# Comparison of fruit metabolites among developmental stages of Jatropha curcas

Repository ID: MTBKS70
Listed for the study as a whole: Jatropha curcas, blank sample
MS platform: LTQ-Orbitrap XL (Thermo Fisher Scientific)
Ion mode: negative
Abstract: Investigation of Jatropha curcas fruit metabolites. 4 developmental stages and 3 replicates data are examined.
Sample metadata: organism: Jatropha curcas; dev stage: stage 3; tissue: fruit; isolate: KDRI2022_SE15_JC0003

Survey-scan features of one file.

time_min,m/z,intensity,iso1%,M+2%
8.53,242.051,1.2e5,-,-
8.56,331.066,1.9e5,21,-
8.56,432.062,1.0e5,-,-
8.59,1450.791,7.6e4,-,-
8.62,133.050,1.8e5,-,-
8.62,572.064,1.1e5,-,-
8.62,199.078,7.2e4,-,-
8.65,438.930,3.9e5,-,-
8.65,442.924,2.3e5,21,28
8.65,865.295,1.2e5,-,-
8.65,1050.290,6.7e4,-,-
8.68,1320.651,1.0e5,-,-
8.68,416.088,7.0e4,-,-
8.71,446.068,7.1e4,-,-
8.74,225.065,3.0e5,-,-
8.77,381.014,6.8e4,-,-
8.77,179.059,6.7e4,-,-
8.82,135.030,1.2e5,-,-
8.85,269.087,3.9e5,-,-
8.85,578.083,1.0e5,-,-
8.88,191.014,1.4e5,-,-
8.91,523.092,9.9e4,-,-
8.94,435.957,1.3e5,-,-
8.94,225.054,9.4e4,-,-
8.94,191.015,8.0e4,-,-
8.94,191.013,7.1e4,-,-
8.94,191.026,6.9e4,-,-
8.96,805.414,3.3e5,45,9
8.96,407.004,1.9e5,-,-
8.96,533.134,1.2e5,-,-
8.96,597.054,1.0e5,-,-
8.99,1021.344,7.1e5,39,16
8.99,129.019,4.7e5,-,-
8.99,405.027,3.9e5,13,-
8.99,274.980,1.2e5,-,-
8.99,289.936,6.8e4,-,-
9.02,421.001,5.9e5,14,8
9.02,288.986,2.7e5,-,-
9.02,613.028,2.0e5,-,-
9.02,234.983,7.4e4,-,-
9.05,173.009,2.0e5,-,-
9.05,191.024,1.0e5,-,-
9.05,436.965,6.8e4,-,-
9.11,259.006,9.2e4,-,-
9.19,1180.432,8.4e4,-,-
9.22,963.500,7.3e4,-,-
9.25,119.035,5.0e5,-,-
9.25,225.056,1.7e5,-,-
9.25,562.110,6.8e4,-,-
9.28,179.052,7.1e4,-,-
9.34,140.986,7.7e4,-,-
9.34,510.153,7.4e4,-,-
9.37,400.028,1.1e5,-,-
9.40,1321.646,9.9e4,-,-
9.40,530.160,7.8e4,-,-
9.43,1146.687,4.3e5,-,-
9.43,569.073,2.1e5,-,-
9.43,1319.646,1.5e5,-,-
9.43,572.064,1.1e5,-,-
9.43,432.062,8.6e4,-,-
9.46,660.396,2.0e5,26,-
9.46,208.063,1.1e5,-,-
9.46,1051.284,9.0e4,-,-
9.46,835.352,7.3e4,-,-
9.48,529.167,2.8e5,-,-
9.48,384.078,2.1e5,16,32
9.48,1448.787,1.7e5,90,-
9.48,962.495,1.5e5,-,-
9.48,699.204,7.9e4,-,-
9.48,403.018,6.8e4,-,-
9.51,833.356,9.9e4,-,-
9.54,471.134,4.6e5,21,-
9.54,395.110,1.7e5,-,-
9.54,438.096,1.3e5,-,-
9.54,774.237,9.1e4,-,-
9.54,444.089,6.6e4,-,-
9.57,337.077,6.8e5,-,-
9.57,440.927,5.0e5,-,-
9.57,605.191,3.4e5,-,-
9.57,721.202,2.0e5,36,-
9.57,267.071,1.2e5,-,-
9.57,242.051,8.6e4,-,-
9.60,346.055,4.4e5,-,-
9.63,171.030,5.2e5,-,-
9.63,135.030,2.4e5,-,-
9.63,381.103,2.0e5,-,-
9.63,251.077,1.1e5,-,-
9.63,695.187,9.3e4,-,-
9.63,335.098,8.7e4,-,-
9.66,854.127,4.7e5,-,-
9.66,915.244,1.8e5,-,-
9.69,395.046,6.9e5,11,-
9.72,129.019,7.6e5,5,-
9.72,421.001,6.5e5,12,-
9.72,613.027,3.1e5,17,-
9.72,173.009,3.0e5,-,-
9.72,147.030,2.6e5,-,-
9.72,523.092,2.3e5,25,-
9.72,597.054,2.1e5,-,-
9.72,435.957,1.8e5,-,-
9.72,628.991,1.4e5,-,-
9.72,599.030,1.4e5,-,-
9.72,627.983,1.3e5,-,-
9.72,533.134,1.2e5,-,-
9.72,997.440,1.2e5,-,-
9.72,436.965,8.8e4,-,-
9.74,405.027,5.6e5,13,-
9.74,805.414,4.7e5,39,7
9.74,288.986,2.5e5,-,-
9.74,407.004,2.2e5,-,-
9.74,191.015,2.0e5,-,-
9.74,913.228,7.7e4,-,-
9.77,234.983,7.0e4,-,-
9.89,225.064,1.8e5,-,-
9.95,571.070,2.2e5,-,-
9.95,438.096,1.3e5,-,-
9.95,269.051,1.1e5,-,-
9.98,159.030,3.3e5,-,-
9.98,160.061,3.0e5,-,-
9.98,225.056,1.6e5,-,-
10.00,133.014,3.7e5,-,-
10.00,400.028,1.2e5,-,-
10.03,256.935,7.4e4,-,-
10.03,199.077,7.1e4,-,-
10.06,387.113,1.9e5,-,-
10.09,529.167,3.0e5,-,-
10.09,217.029,1.8e5,-,-
10.09,283.103,8.4e4,-,-
10.09,254.114,7.2e4,-,-
10.09,309.022,6.9e4,-,-
10.15,331.066,5.2e5,13,-
10.15,163.957,7.2e4,-,-
10.18,680.174,9.3e4,-,-
10.18,350.108,7.9e4,-,-
10.18,835.352,7.6e4,-,-
10.21,876.327,3.7e5,-,-
10.21,133.050,2.6e5,-,-
10.27,225.065,2.1e5,-,-
10.27,432.062,7.0e4,-,-
10.30,440.927,6.5e5,-,-
10.30,215.032,6.2e5,-,-
10.30,401.021,6.1e5,-,-
10.30,266.964,6.0e5,-,-
10.30,384.078,3.0e5,16,-
10.30,569.073,2.7e5,-,-
10.30,395.110,2.3e5,-,-
10.30,112.985,1.4e5,-,-
10.33,242.051,1.6e5,-,-
10.33,128.959,1.5e5,-,-
10.36,1448.786,2.3e5,-,-
10.36,225.057,1.6e5,-,-
10.36,164.950,1.6e5,-,-
10.36,1321.646,1.3e5,-,-
10.36,699.205,1.3e5,-,-
10.36,330.118,6.9e4,-,-
10.36,1136.657,6.9e4,-,-
10.36,376.124,6.7e4,-,-
10.39,402.025,8.4e4,-,-
10.42,204.087,2.5e5,-,-
10.45,446.078,7.3e4,-,-
10.45,199.076,7.2e4,-,-
10.47,477.144,1.1e5,-,-
10.50,128.035,5.4e5,-,-
10.50,119.035,3.9e5,-,-
10.50,308.098,1.6e5,-,-
10.50,202.072,9.5e4,-,-
10.53,1178.427,4.7e5,-,-
10.53,411.097,1.4e5,-,-
10.53,225.068,1.0e5,-,-
10.53,268.961,9.1e4,-,-
10.59,140.986,6.8e4,-,-
10.65,223.959,6.7e4,-,-
10.68,199.078,7.8e4,-,-
10.71,833.356,1.2e5,-,-
10.71,386.075,1.1e5,-,-
10.71,699.216,8.9e4,-,-
10.71,179.052,7.1e4,-,-
10.74,444.089,7.6e4,-,-
10.77,1146.686,4.4e5,-,-
10.77,389.071,9.3e4,-,-
10.80,865.295,1.4e5,-,-
10.80,1052.287,6.7e4,-,-
10.83,172.061,1.0e5,-,-
10.89,1449.790,2.0e5,-,-
10.89,225.065,2.0e5,-,-
10.89,1319.647,1.8e5,-,-
10.89,225.055,8.0e4,-,-
10.92,174.956,8.2e4,-,-
11.00,225.057,1.3e5,-,-
11.00,530.160,7.4e4,-,-
11.03,179.058,9.5e4,-,-
11.06,403.018,8.9e4,-,-
11.09,173.009,3.6e5,-,-
11.09,322.122,1.5e5,-,-
11.12,290.070,1.9e5,17,-
11.12,129.019,1.7e5,-,-
11.12,366.112,6.7e4,-,-
11.12,661.398,6.6e4,-,-
11.15,396.102,7.2e4,-,-
11.21,698.213,3.7e5,-,-
11.21,962.496,1.8e5,-,-
11.24,1179.430,2.7e5,-,-
11.24,1320.650,1.2e5,-,-
11.24,161.960,1.1e5,-,-
11.24,444.921,8.3e4,-,-
11.24,443.928,6.9e4,-,-
11.27,877.329,1.2e5,-,-
11.27,225.067,1.0e5,-,-
11.30,659.392,6.6e5,35,-
11.30,350.097,2.4e5,-,-
11.30,1322.648,1.1e5,-,-
11.30,1450.792,1.0e5,43,-
11.30,577.310,7.8e4,-,-
11.33,1145.683,6.0e5,-,-
11.33,438.930,5.0e5,17,-
11.33,1147.690,1.8e5,-,-
11.33,254.938,7.0e4,-,-
11.36,572.064,1.3e5,-,-
11.42,204.087,1.2e5,-,-
11.44,222.956,5.4e5,-,-
11.44,326.012,1.3e5,-,-
11.44,441.931,1.2e5,-,-
11.47,225.055,1.2e5,-,-
11.47,416.088,9.2e4,-,-
11.53,187.024,2.5e5,-,-
11.53,130.051,7.2e4,-,-
11.53,381.066,6.8e4,-,-
11.59,262.056,7.4e4,-,-
11.62,111.020,2.2e5,-,-
11.62,188.056,1.5e5,-,-
11.62,225.056,1.4e5,-,-
11.62,179.052,7.7e4,-,-
11.65,306.057,3.8e5,-,-
11.65,205.035,3.6e5,-,-
11.65,333.057,1.9e5,-,-
11.65,200.056,1.5e5,-,-
11.65,467.024,9.8e4,-,-
11.65,110.025,9.3e4,-,-
11.65,341.029,8.6e4,-,-
11.65,523.107,7.7e4,-,-
11.65,357.054,7.3e4,-,-
11.68,361.088,3.6e5,-,-
11.68,391.098,1.1e5,-,-
11.68,145.050,8.6e4,-,-
11.68,429.124,8.1e4,-,-
11.71,323.098,1.2e5,-,-
11.74,765.228,1.8e5,-,-
11.77,737.234,3.3e5,-,-
11.77,189.040,1.5e5,-,-
11.77,383.114,1.1e5,-,-
11.77,265.092,9.3e4,-,-
11.77,179.052,7.1e4,-,-
11.83,297.082,3.7e5,10,-
11.83,336.988,2.0e5,-,-
11.83,338.985,1.1e5,-,-
11.83,295.103,7.8e4,-,-
11.83,235.045,6.8e4,-,-
11.86,947.345,2.3e5,33,-
11.86,731.413,1.4e5,42,-
11.86,963.499,1.1e5,32,-
11.86,577.418,7.5e4,-,-
11.89,1050.291,8.8e4,-,-
11.89,449.092,8.7e4,-,-
11.92,142.051,3.8e5,-,-
11.92,186.040,1.5e5,-,-
11.95,325.113,1.5e5,-,-
11.95,535.149,8.5e4,-,-
11.95,182.993,7.4e4,-,-
12.00,221.030,1.3e5,-,-
12.03,346.055,3.5e5,-,-
12.03,112.986,1.3e5,-,-
12.03,260.023,9.7e4,-,-
12.06,513.144,3.8e5,23,-
12.06,253.056,1.9e5,-,-
12.06,1180.433,9.3e4,-,-
12.06,265.970,8.6e4,-,-
12.06,199.075,8.3e4,-,-
12.09,221.962,3.1e5,-,-
12.09,442.924,3.0e5,-,-
12.09,897.270,2.1e5,46,-
12.09,304.112,2.1e5,-,-
12.09,1049.287,1.6e5,-,-
12.09,180.066,1.3e5,-,-
12.09,208.063,1.2e5,-,-
12.09,1135.655,1.0e5,-,-
12.12,570.067,6.5e5,-,-
12.15,685.181,4.3e5,28,-
12.15,506.150,2.4e5,20,-
12.15,179.059,1.5e5,-,-
12.18,174.077,6.6e5,-,-
12.18,336.129,6.7e4,-,-
12.21,523.185,1.3e5,-,-
12.21,367.043,8.8e4,-,-
12.21,603.176,8.1e4,-,-
12.21,394.062,7.7e4,-,-
12.24,225.066,1.7e5,-,-
12.24,164.950,1.6e5,-,-
12.24,204.087,8.7e4,-,-
12.24,225.067,6.7e4,-,-
12.27,381.014,2.0e5,15,59
12.27,260.023,7.8e4,-,-
12.30,133.050,4.7e5,-,-
12.30,510.154,4.3e5,20,-
12.30,341.108,1.3e5,-,-
12.30,945.328,1.2e5,48,-
12.30,241.038,1.0e5,-,-
12.30,209.055,8.7e4,-,-
12.30,645.186,7.8e4,-,-
12.30,779.244,6.7e4,-,-
12.33,334.972,2.9e5,12,75
12.33,295.066,2.8e5,-,-
12.33,323.098,1.3e5,-,-
12.33,231.014,1.2e5,-,-
12.33,969.290,7.6e4,58,-
12.36,161.009,2.5e5,-,-
12.39,615.197,7.5e5,28,-
12.39,382.099,4.0e5,-,-
12.39,486.057,3.7e5,-,-
12.39,488.054,2.6e5,-,-
12.39,242.066,1.2e5,-,-
12.39,329.084,1.1e5,-,-
12.39,304.062,1.0e5,-,-
12.39,1051.283,9.9e4,-,-
12.39,266.089,9.9e4,-,-
12.42,302.065,3.0e5,-,-
12.42,134.047,2.7e5,-,-
12.42,515.066,2.5e5,26,-
12.42,339.129,1.5e5,-,-
12.42,257.175,8.4e4,-,-
12.45,647.202,3.9e5,25,-
12.45,297.118,3.3e5,-,-
12.45,598.162,1.3e5,-,-
12.45,147.066,1.3e5,-,-
12.45,661.181,8.4e4,-,-
12.45,447.077,7.0e4,-,-
12.47,205.035,1.8e5,-,-
12.47,309.118,9.7e4,-,-
12.47,233.066,7.8e4,-,-
12.50,368.046,1.5e5,-,-
12.50,429.043,1.1e5,-,-
12.50,461.024,7.2e4,-,-
12.50,577.141,6.6e4,-,-
12.53,554.036,2.6e5,-,-
12.53,945.461,1.6e5,-,-
12.53,537.108,1.4e5,-,-
12.53,399.054,1.2e5,-,-
12.53,1162.395,1.1e5,46,-
12.53,671.202,1.1e5,-,-
12.56,847.140,1.5e5,29,-
12.56,641.193,1.0e5,-,-
12.56,1277.535,7.9e4,-,-
12.56,331.044,6.6e4,-,-
12.58,699.116,5.0e5,31,34
12.58,211.025,1.7e5,-,-
12.58,726.135,1.5e5,28,-
12.58,331.045,1.5e5,-,-
12.58,753.135,1.4e5,30,-
12.58,825.193,8.5e4,-,-
12.58,1345.327,7.4e4,-,-
12.58,1017.196,7.0e4,-,-
12.58,331.021,6.8e4,-,-
12.61,169.014,5.6e5,-,-
12.61,271.046,2.7e5,-,-
12.61,663.095,1.7e5,-,-
12.61,663.048,8.3e4,-,-
12.61,1188.210,7.1e4,-,-
12.64,663.117,6.1e5,-,-
12.64,664.162,2.0e5,-,-
12.64,663.088,1.9e5,20,-
12.64,663.187,1.8e5,-,-
12.64,331.081,1.7e5,-,-
12.64,331.048,1.2e5,-,-
12.64,1210.735,8.3e4,-,-
12.64,523.093,7.3e4,-,-
12.66,465.088,2.9e5,23,-
12.66,663.068,1.5e5,-,-
12.66,663.059,1.4e5,-,-
12.66,331.042,1.2e5,-,-
12.66,1335.805,1.1e5,127,-
12.66,331.037,1.0e5,-,-
12.66,331.093,1.0e5,-,-
12.66,331.033,7.2e4,-,-
12.69,151.004,3.9e5,8,-
12.69,663.172,3.6e5,33,-
12.69,614.158,3.1e5,27,-
12.69,331.078,3.0e5,-,-
12.69,333.075,2.8e5,-,-
12.69,946.231,2.7e5,36,-
12.69,1161.752,2.1e5,35,-
12.69,663.204,1.5e5,-,-
12.69,331.089,1.3e5,-,-
12.69,661.125,1.2e5,-,-
12.69,1303.297,1.2e5,36,-
12.69,663.227,1.2e5,-,-
12.69,1278.305,8.3e4,81,-
12.72,663.164,5.9e5,20,-
12.72,331.074,4.5e5,-,-
12.72,664.119,3.6e5,23,-
12.72,663.102,3.0e5,25,-
12.72,663.078,1.4e5,26,-
